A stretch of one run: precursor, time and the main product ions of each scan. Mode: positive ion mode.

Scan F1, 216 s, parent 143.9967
Dominant (>60%)	79.0180 / 84.9598 / 88.0232
Major (25-60%)	122.0192
Minor (5-25%)	56.9652 / 70.0128 / 102.9702 / 120.0235 / 120.9807 / 121.9661

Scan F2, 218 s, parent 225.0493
Dominant (>60%)	84.9597 / 162.0075
Major (25-60%)	143.9970
Minor (5-25%)	102.9704 / 113.9636 / 155.9749 / 159.9689 / 161.0471 / 170.0523 / 177.9568 / 180.0182 / 193.0285 / 200.9723 / 202.0332

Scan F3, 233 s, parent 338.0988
Dominant (>60%)	338.0995
Minor (5-25%)	320.0889
Trace (<5%)	77.0365 / 80.9479 / 163.8605

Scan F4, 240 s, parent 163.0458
Dominant (>60%)	139.9821 / 140.0297
Major (25-60%)	84.9598 / 105.0335 / 116.9660 / 163.0459
Minor (5-25%)	80.9452 / 100.0244 / 102.9702 / 120.9808 / 138.0342

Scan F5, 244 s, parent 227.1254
Dominant (>60%)	84.9596 / 162.0073
Major (25-60%)	143.9967 / 227.1255
Minor (5-25%)	90.9767 / 102.9704 / 163.0027 / 163.9405 / 180.0175 / 181.9508
Trace (<5%)	119.9754 / 128.9502

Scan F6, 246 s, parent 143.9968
Dominant (>60%)	79.0180 / 88.0232
Major (25-60%)	84.9598 / 122.0192
Minor (5-25%)	56.9653 / 70.0128 / 102.9702 / 120.9809 / 121.9661

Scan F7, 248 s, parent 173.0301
Dominant (>60%)	150.0142
Major (25-60%)	122.0192
Minor (5-25%)	99.0033 / 132.0035 / 148.9770 / 149.9405

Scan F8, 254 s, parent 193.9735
Dominant (>60%)	135.0440
Major (25-60%)	58.0656
Trace (<5%)	107.0491

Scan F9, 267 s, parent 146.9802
Dominant (>60%)	123.9643
Major (25-60%)	124.0149
Minor (5-25%)	64.9276 / 84.9599 / 105.9539 / 142.0255 / 146.9803
Trace (<5%)	122.0189

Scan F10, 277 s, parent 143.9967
Dominant (>60%)	79.0180 / 88.0231
Major (25-60%)	84.9597 / 121.9661
Minor (5-25%)	56.9653 / 62.9294 / 70.0128 / 102.9702 / 120.9807 / 122.0192

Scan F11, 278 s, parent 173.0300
Dominant (>60%)	150.0142
Major (25-60%)	122.0192
Minor (5-25%)	90.9030 / 99.0033 / 131.9297 / 132.0035 / 148.9770 / 149.9403
Trace (<5%)	131.9741

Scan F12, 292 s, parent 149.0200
Dominant (>60%)	105.0335 / 149.0235
Major (25-60%)	122.0193
Minor (5-25%)	67.9352 / 86.0065 / 99.0032 / 121.0284 / 123.9641 / 126.9721 / 132.0033 / 140.0296 / 140.9512 / 144.9825
Trace (<5%)	88.9527

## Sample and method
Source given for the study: Homo sapiens
MS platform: Q Exactive
Preparation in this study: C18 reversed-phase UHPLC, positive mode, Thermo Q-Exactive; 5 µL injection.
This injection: method: C18 reversed-phase, positive mode, Q Exactive
Dataset: SEED - - part 1 Jan 2018
